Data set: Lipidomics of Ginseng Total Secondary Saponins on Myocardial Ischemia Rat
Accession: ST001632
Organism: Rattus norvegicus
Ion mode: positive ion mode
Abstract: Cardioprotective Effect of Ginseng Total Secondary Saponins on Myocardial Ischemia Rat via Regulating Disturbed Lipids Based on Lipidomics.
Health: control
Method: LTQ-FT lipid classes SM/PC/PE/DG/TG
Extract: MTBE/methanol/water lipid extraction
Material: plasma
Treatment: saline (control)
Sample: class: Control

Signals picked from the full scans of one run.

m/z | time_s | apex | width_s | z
838.786 | 1002 | 7.2e4 | 12 | 1
916.833 | 1002 | 5.8e4 | 13 | 1
890.817 | 1003 | 1.4e5 | 13 | 1
936.874 | 1003 | 2.9e4 | 9 | 1
954.849 | 1004 | 5.2e4 | 11 | 1
943.852 | 1004 | 1.6e4 | 8 | -
895.772 | 1005 | 1.1e4 | 7 | -
897.772 | 1005 | 7.5e3 | 15 | -
942.848 | 1007 | 1.6e4 | 14 | -
980.864 | 1008 | 2.2e4 | 12 | 1
923.792 | 1008 | 7.5e3 | 9 | -
933.790 | 1008 | 7.1e3 | 7 | -
1006.881 | 1009 | 1.2e4 | 9 | -
588.410 | 1009 | 1.9e4 | 13 | -
924.802 | 1013 | 8.4e3 | 10 | -
810.602 | 1016 | 1.2e4 | 12 | -
899.789 | 1016 | 8.1e3 | 8 | -
1079.947 | 1017 | 8.9e3 | 11 | -
566.428 | 1020 | 1.1e4 | 22 | -
956.865 | 1021 | 7.1e4 | 12 | 1
936.874 | 1021 | 3.7e4 | 10 | 1
909.789 | 1021 | 2.5e4 | 13 | -
925.763 | 1021 | 1.8e4 | 5 | 1
935.802 | 1021 | 1.4e4 | 11 | 1
815.581 | 1022 | 2.4e4 | 17 | -
955.844 | 1022 | 1.9e4 | 13 | -
681.519 | 1023 | 8.2e3 | 7 | -
930.848 | 1024 | 2.1e5 | 12 | 1
929.826 | 1024 | 1.3e4 | 8 | -
905.797 | 1024 | 1.3e4 | 8 | -
452.416 | 1024 | 1.0e4 | 11 | -
878.817 | 1024 | 3.9e5 | 11 | 1
904.833 | 1024 | 3.8e5 | 12 | 1
852.801 | 1024 | 1.5e5 | 10 | 1
982.880 | 1025 | 1.9e4 | 11 | 1
884.776 | 1025 | 1.6e4 | 11 | -
958.871 | 1025 | 1.6e4 | 12 | -
809.622 | 1025 | 1.5e4 | 15 | -
942.849 | 1025 | 1.0e4 | 6 | -
899.747 | 1026 | 1.7e4 | 11 | -
904.793 | 1026 | 1.4e4 | 16 | -
910.791 | 1027 | 2.4e4 | 13 | -
883.772 | 1028 | 2.4e4 | 14 | -
566.428 | 1028 | 1.0e4 | 27 | -
994.879 | 1034 | 9.4e3 | 5 | -
923.789 | 1035 | 6.9e3 | 7 | -
862.822 | 1037 | 2.2e4 | 11 | 1
888.838 | 1037 | 1.3e4 | 8 | 1
836.807 | 1038 | 1.3e4 | 10 | -
898.788 | 1038 | 9.3e3 | 29 | -
918.849 | 1042 | 7.4e4 | 13 | 1
892.833 | 1042 | 7.1e4 | 13 | 1
866.817 | 1043 | 5.2e4 | 11 | 1
588.410 | 1044 | 2.1e4 | 39 | 1
703.501 | 1044 | 9.8e3 | 12 | -
944.864 | 1045 | 3.8e4 | 13 | 1
982.880 | 1045 | 3.7e4 | 10 | 1
970.880 | 1045 | 1.9e4 | 10 | 1
902.818 | 1045 | 7.1e3 | 14 | -
956.865 | 1049 | 3.2e4 | 13 | -
1008.897 | 1049 | 1.9e4 | 12 | 1
810.600 | 1049 | 1.2e4 | 17 | -
922.787 | 1050 | 8.0e3 | 29 | -
900.803 | 1050 | 6.6e3 | 18 | -
848.770 | 1052 | 7.9e3 | 10 | -
803.543 | 1053 | 6.8e3 | 6 | -
1106.310 | 1054 | 6.6e3 | 7 | -
876.838 | 1057 | 8.4e3 | 11 | 1
425.215 | 1057 | 7.4e3 | 15 | -
921.774 | 1058 | 8.1e3 | 10 | -
850.822 | 1058 | 6.9e3 | 11 | -
932.864 | 1062 | 1.4e5 | 14 | 1
958.880 | 1063 | 1.2e5 | 11 | 1
908.856 | 1063 | 3.2e4 | 12 | 1
963.836 | 1063 | 1.0e4 | 12 | -
984.896 | 1064 | 5.4e4 | 15 | 1
937.818 | 1064 | 1.2e4 | 15 | 1
911.804 | 1065 | 1.6e4 | 11 | 1
932.821 | 1065 | 7.0e3 | 11 | -
1010.913 | 1066 | 1.2e4 | 9 | -
964.839 | 1066 | 1.1e4 | 10 | -
927.777 | 1066 | 1.0e4 | 6 | -
906.849 | 1067 | 1.3e5 | 13 | 1
885.788 | 1067 | 8.0e3 | 10 | -
880.833 | 1068 | 9.9e4 | 12 | 1
986.902 | 1068 | 1.4e4 | 14 | -
1011.916 | 1070 | 9.6e3 | 13 | -
786.601 | 1071 | 7.4e3 | 18 | -
970.880 | 1072 | 1.5e4 | 9 | -
566.428 | 1072 | 7.9e3 | 33 | -
811.603 | 1073 | 7.2e3 | 12 | -
696.539 | 1073 | 6.4e3 | 13 | -
758.569 | 1074 | 7.8e3 | 27 | -
996.894 | 1074 | 7.2e3 | 11 | -
810.600 | 1075 | 1.2e4 | 15 | -
877.806 | 1076 | 7.3e3 | 15 | -
920.771 | 1078 | 8.1e3 | 32 | -
876.804 | 1079 | 8.2e3 | 11 | -
865.841 | 1080 | 1.0e4 | 9 | -
425.215 | 1080 | 8.1e3 | 11 | -
922.786 | 1082 | 7.3e3 | 12 | 1
890.854 | 1083 | 1.8e4 | 11 | 1
864.838 | 1083 | 1.7e4 | 9 | -
898.785 | 1083 | 6.4e3 | 14 | -
838.822 | 1083 | 6.4e3 | 15 | 1
920.864 | 1087 | 5.6e4 | 14 | 1
972.896 | 1088 | 3.6e4 | 16 | 1
894.848 | 1089 | 3.0e4 | 13 | 1
1011.915 | 1089 | 2.2e4 | 11 | -
946.880 | 1091 | 5.7e4 | 13 | 1
1012.918 | 1092 | 7.7e3 | 10 | -
1010.912 | 1093 | 2.9e4 | 13 | -
984.896 | 1093 | 2.1e4 | 14 | 1
974.903 | 1093 | 9.1e3 | 10 | -
1036.927 | 1093 | 7.6e3 | 11 | -
998.912 | 1093 | 7.0e3 | 16 | 1
696.538 | 1095 | 6.7e3 | 16 | -
1013.931 | 1110 | 2.2e4 | 19 | -
934.880 | 1111 | 8.5e4 | 13 | 1
939.834 | 1112 | 6.6e3 | 8 | -
960.896 | 1113 | 1.2e5 | 15 | 1
986.911 | 1113 | 8.7e4 | 16 | 1
908.864 | 1113 | 4.3e4 | 12 | 1
1012.928 | 1113 | 2.8e4 | 16 | -
991.867 | 1113 | 8.2e3 | 9 | -
965.852 | 1114 | 1.2e4 | 13 | -
1014.934 | 1115 | 8.4e3 | 10 | -
809.622 | 1118 | 6.7e3 | 14 | -
758.569 | 1128 | 7.3e3 | 22 | -
892.869 | 1130 | 1.1e4 | 12 | -
918.885 | 1132 | 8.7e3 | 11 | -
1000.927 | 1133 | 1.8e4 | 12 | 1
893.873 | 1133 | 9.6e3 | 10 | -
948.896 | 1134 | 4.7e4 | 16 | 1
974.911 | 1134 | 4.1e4 | 15 | 1
1038.943 | 1134 | 1.2e4 | 9 | -
866.854 | 1134 | 8.0e3 | 11 | -
922.880 | 1138 | 3.2e4 | 13 | 1
1039.947 | 1138 | 8.3e3 | 10 | -
1012.927 | 1142 | 1.2e4 | 12 | 1
1040.960 | 1155 | 9.0e3 | 12 | 1
589.413 | 1155 | 7.1e3 | 6 | -
967.868 | 1158 | 6.3e3 | 14 | -
988.927 | 1159 | 7.8e4 | 15 | 1
1014.943 | 1159 | 4.3e4 | 12 | 1
962.912 | 1160 | 9.2e4 | 14 | 1
993.882 | 1160 | 6.8e3 | 11 | 1
936.896 | 1164 | 3.6e4 | 13 | 1
566.428 | 1164 | 8.2e3 | 21 | -
1028.959 | 1182 | 6.5e3 | 13 | 1
1002.943 | 1183 | 1.7e4 | 15 | 1
976.927 | 1184 | 3.1e4 | 15 | 1
950.912 | 1188 | 2.5e4 | 13 | 1
978.934 | 1188 | 7.5e3 | 13 | -
803.543 | 1203 | 6.5e3 | 14 | -
1042.975 | 1207 | 1.4e4 | 18 | 1
1016.959 | 1208 | 2.6e4 | 17 | 1
992.948 | 1210 | 1.5e4 | 5 | -
990.943 | 1213 | 4.3e4 | 15 | 1
964.927 | 1216 | 2.5e4 | 14 | 1
873.774 | 1220 | 6.7e3 | 19 | -
1004.959 | 1235 | 1.5e4 | 13 | 1
875.789 | 1235 | 7.3e3 | 24 | -
978.943 | 1237 | 8.6e3 | 18 | 1
1030.975 | 1237 | 7.6e3 | 13 | 1
1045.994 | 1261 | 1.2e4 | 17 | -
1072.011 | 1263 | 6.6e3 | 6 | -
1044.990 | 1264 | 1.6e4 | 18 | -
1018.975 | 1264 | 1.5e4 | 18 | 1
992.958 | 1268 | 1.2e4 | 13 | 1
1071.007 | 1268 | 7.8e3 | 18 | -
425.215 | 1282 | 1.3e4 | 26 | -
413.266 | 1282 | 7.2e3 | 10 | -
1032.991 | 1294 | 6.9e3 | 11 | -
1033.993 | 1297 | 6.4e3 | 11 | -
425.215 | 1300 | 1.2e4 | 22 | -
1047.006 | 1322 | 1.0e4 | 18 | 1
786.600 | 1369 | 6.8e3 | 5 | -
425.215 | 1378 | 1.4e4 | 7 | -
